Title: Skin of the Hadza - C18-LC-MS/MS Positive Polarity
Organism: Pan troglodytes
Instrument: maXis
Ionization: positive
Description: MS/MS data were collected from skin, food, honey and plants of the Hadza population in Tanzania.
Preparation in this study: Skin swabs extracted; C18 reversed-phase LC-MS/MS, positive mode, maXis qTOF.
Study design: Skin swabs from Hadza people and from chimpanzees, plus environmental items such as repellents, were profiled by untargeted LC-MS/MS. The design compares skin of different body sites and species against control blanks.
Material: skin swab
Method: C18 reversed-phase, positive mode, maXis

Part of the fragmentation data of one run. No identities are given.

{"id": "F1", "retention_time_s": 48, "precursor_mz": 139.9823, "Mz": [79.945, 80.943, 82.026, 95.049, 98.953, 100.039, 116.968, 117.014, 117.962, 118.975, 121.972, 123.076, 126.958, 139.983], "int": [64, 93, 140, 72, 102, 70, 372, 76, 70, 79, 83, 67, 72, 999]}

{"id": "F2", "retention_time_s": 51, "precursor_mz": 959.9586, "Mz": [143.058, 256.958, 337.091, 481.669, 551.172, 597.359, 686.791, 774.810, 815.304, 830.968, 856.754, 922.042, 950.010, 959.970], "int": [487, 262, 331, 231, 418, 319, 237, 281, 250, 356, 256, 393, 331, 999]}

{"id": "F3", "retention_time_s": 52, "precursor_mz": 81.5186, "Mz": [79.016], "int": [999]}

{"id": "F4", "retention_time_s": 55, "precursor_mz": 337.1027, "Mz": [157.907, 169.127, 171.139, 172.093, 172.949, 212.896, 213.221, 250.881, 273.926, 275.920, 276.254, 280.047, 319.284, 321.068], "int": [412, 381, 999, 474, 371, 391, 381, 350, 402, 340, 371, 680, 350, 453]}

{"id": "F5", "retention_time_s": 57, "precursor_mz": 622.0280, "Mz": [165.941, 207.953, 224.924, 276.902, 285.957, 290.931, 364.079, 423.366, 451.146, 472.179, 475.996, 478.001, 536.495, 622.024], "int": [233, 224, 220, 255, 251, 309, 260, 220, 220, 340, 242, 246, 224, 999]}

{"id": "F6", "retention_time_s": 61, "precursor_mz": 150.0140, "Mz": [110.009, 118.009, 128.021, 132.005, 139.032, 150.015], "int": [312, 523, 406, 281, 125, 999]}

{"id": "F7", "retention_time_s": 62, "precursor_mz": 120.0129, "Mz": [90.963, 102.969, 106.035], "int": [483, 458, 999]}

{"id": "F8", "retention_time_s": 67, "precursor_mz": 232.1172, "Mz": [143.998, 158.078, 160.988, 172.096, 172.982, 173.115, 176.937, 184.984, 187.974, 190.965, 198.043, 205.143, 209.037, 221.962], "int": [512, 520, 235, 999, 369, 378, 529, 319, 235, 395, 311, 529, 243, 470]}

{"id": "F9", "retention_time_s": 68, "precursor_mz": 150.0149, "Mz": [89.015, 89.060, 97.944, 113.963, 118.131, 119.112, 128.017, 130.972, 131.977, 132.003, 139.984, 148.031, 150.012], "int": [362, 478, 67, 282, 190, 31, 245, 306, 717, 215, 98, 435, 999]}

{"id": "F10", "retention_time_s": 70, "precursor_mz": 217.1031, "Mz": [125.986, 131.974, 159.992, 172.999, 174.094, 175.933, 176.025, 182.993, 186.922, 187.937, 194.940, 195.952, 199.152, 200.104], "int": [311, 571, 701, 532, 804, 791, 519, 558, 713, 882, 999, 779, 818, 610]}

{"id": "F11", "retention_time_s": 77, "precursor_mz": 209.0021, "Mz": [121.971, 143.992, 149.938, 157.992, 158.988, 161.970, 167.953, 167.975, 175.098, 181.000, 185.987, 186.984, 187.989, 192.952], "int": [540, 508, 459, 362, 500, 419, 491, 395, 532, 427, 588, 387, 999, 411]}

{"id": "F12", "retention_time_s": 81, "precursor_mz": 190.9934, "Mz": [84.960, 87.043, 114.092, 134.928, 139.984, 144.000, 145.960, 146.078, 149.965, 167.978, 168.002, 169.074, 170.989, 172.947], "int": [213, 117, 102, 113, 120, 98, 95, 100, 191, 999, 98, 115, 98, 106]}

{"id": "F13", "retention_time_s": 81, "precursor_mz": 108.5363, "Mz": [84.954, 88.020, 96.009, 97.025, 98.018, 106.030], "int": [777, 888, 380, 999, 967, 856]}

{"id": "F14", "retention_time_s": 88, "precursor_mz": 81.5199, "Mz": [79.020], "int": [999]}

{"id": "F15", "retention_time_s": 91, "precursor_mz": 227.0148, "Mz": [105.034, 111.080, 114.967, 143.997, 145.931, 157.990, 164.003, 167.978, 181.008, 200.028, 206.037, 211.987, 216.969, 220.922], "int": [724, 626, 527, 977, 516, 604, 724, 823, 516, 538, 999, 648, 560, 538]}

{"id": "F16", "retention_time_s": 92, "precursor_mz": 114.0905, "Mz": [96.079, 98.020, 104.017, 114.092], "int": [71, 124, 121, 999]}

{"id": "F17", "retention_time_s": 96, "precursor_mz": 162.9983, "Mz": [84.956, 105.035, 118.014, 121.974, 122.970, 127.136, 131.049, 139.982, 140.031, 140.992, 143.998, 144.052, 144.962, 152.086], "int": [217, 209, 209, 315, 233, 221, 287, 999, 246, 217, 262, 274, 201, 180]}

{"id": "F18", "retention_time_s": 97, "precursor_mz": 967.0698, "Mz": [125.031, 454.870, 545.257, 624.817, 626.697, 676.784, 726.143, 784.889, 840.615, 859.313, 885.184, 922.003, 923.001, 924.008], "int": [424, 279, 333, 254, 260, 266, 460, 260, 224, 272, 248, 999, 345, 242]}

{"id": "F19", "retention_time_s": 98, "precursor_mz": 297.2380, "Mz": [93.071, 101.057, 180.866, 195.124, 202.890, 224.909, 228.991, 244.878, 262.009, 272.878, 273.887, 274.922, 275.930, 297.239], "int": [467, 500, 456, 500, 662, 619, 434, 565, 608, 565, 521, 695, 456, 999]}

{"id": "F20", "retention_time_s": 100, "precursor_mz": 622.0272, "Mz": [254.939, 268.993, 269.953, 273.910, 288.937, 323.796, 402.234, 411.994, 413.967, 475.996, 486.777, 531.520, 558.024, 622.027], "int": [193, 169, 193, 186, 179, 156, 176, 173, 302, 166, 176, 219, 199, 999]}

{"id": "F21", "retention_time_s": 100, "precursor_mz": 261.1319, "Mz": [144.002, 159.967, 161.980, 162.011, 177.975, 195.035, 203.033, 206.100, 214.976, 238.950, 243.946, 244.014, 251.087, 261.134], "int": [134, 278, 130, 273, 176, 199, 278, 162, 204, 120, 338, 208, 254, 999]}

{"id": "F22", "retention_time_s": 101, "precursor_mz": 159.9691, "Mz": [97.968, 113.965, 115.980, 128.025, 133.052, 137.984, 141.957, 141.982, 142.970, 143.089, 144.002, 145.001, 148.004, 157.039], "int": [610, 389, 784, 295, 329, 389, 999, 315, 355, 288, 282, 537, 302, 322]}

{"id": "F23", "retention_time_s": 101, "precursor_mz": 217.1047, "Mz": [88.949, 96.089, 125.988, 138.958, 139.981, 176.936, 177.084, 178.981, 187.017, 188.977, 195.052, 197.953, 199.946, 217.104], "int": [450, 401, 328, 385, 303, 770, 573, 352, 360, 344, 418, 360, 303, 999]}

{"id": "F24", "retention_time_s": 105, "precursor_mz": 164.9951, "Mz": [84.963, 107.050, 125.851, 131.072, 140.983, 141.984, 142.970, 143.969, 144.001, 145.958, 147.970, 154.041, 162.011, 164.993], "int": [518, 814, 222, 641, 506, 432, 876, 913, 999, 679, 592, 765, 456, 259]}

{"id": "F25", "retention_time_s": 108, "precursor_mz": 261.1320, "Mz": [99.041, 101.059, 143.999, 162.006, 177.964, 184.984, 203.033, 207.012, 237.006, 238.926, 243.031, 247.090, 256.959, 261.130], "int": [557, 500, 634, 375, 480, 509, 471, 538, 596, 384, 663, 403, 442, 999]}

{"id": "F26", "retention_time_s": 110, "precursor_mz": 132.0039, "Mz": [79.018, 85.039, 86.097, 88.026, 104.007, 112.991, 113.946, 113.964], "int": [686, 494, 686, 666, 484, 656, 394, 999]}

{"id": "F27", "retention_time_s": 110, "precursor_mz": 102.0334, "Mz": [79.017, 83.087, 84.961, 85.028, 88.023, 88.097, 88.112, 89.025, 89.888, 91.026, 91.949, 93.029, 97.011, 97.027], "int": [448, 127, 114, 56, 999, 41, 32, 112, 60, 146, 95, 99, 99, 209]}

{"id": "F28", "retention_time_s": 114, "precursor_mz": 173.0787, "Mz": [84.958, 88.951, 116.965, 125.984, 126.955, 127.112, 132.000, 146.954, 149.975, 150.019, 150.067, 150.948, 169.974, 173.079], "int": [203, 147, 203, 340, 284, 243, 289, 193, 385, 314, 152, 193, 330, 999]}

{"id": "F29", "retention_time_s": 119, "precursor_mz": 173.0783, "Mz": [84.960, 88.027, 91.961, 114.090, 116.981, 125.989, 131.931, 132.004, 138.995, 149.977, 150.010, 169.969, 170.000, 173.076], "int": [318, 344, 452, 318, 388, 299, 369, 407, 350, 363, 592, 293, 401, 999]}

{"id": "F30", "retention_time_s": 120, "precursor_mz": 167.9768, "Mz": [84.958, 97.074, 98.960, 108.942, 116.966, 125.986, 126.950, 133.105, 139.986, 143.998, 144.961, 149.964, 151.095, 167.977], "int": [277, 151, 155, 200, 151, 293, 219, 168, 216, 406, 383, 300, 174, 999]}
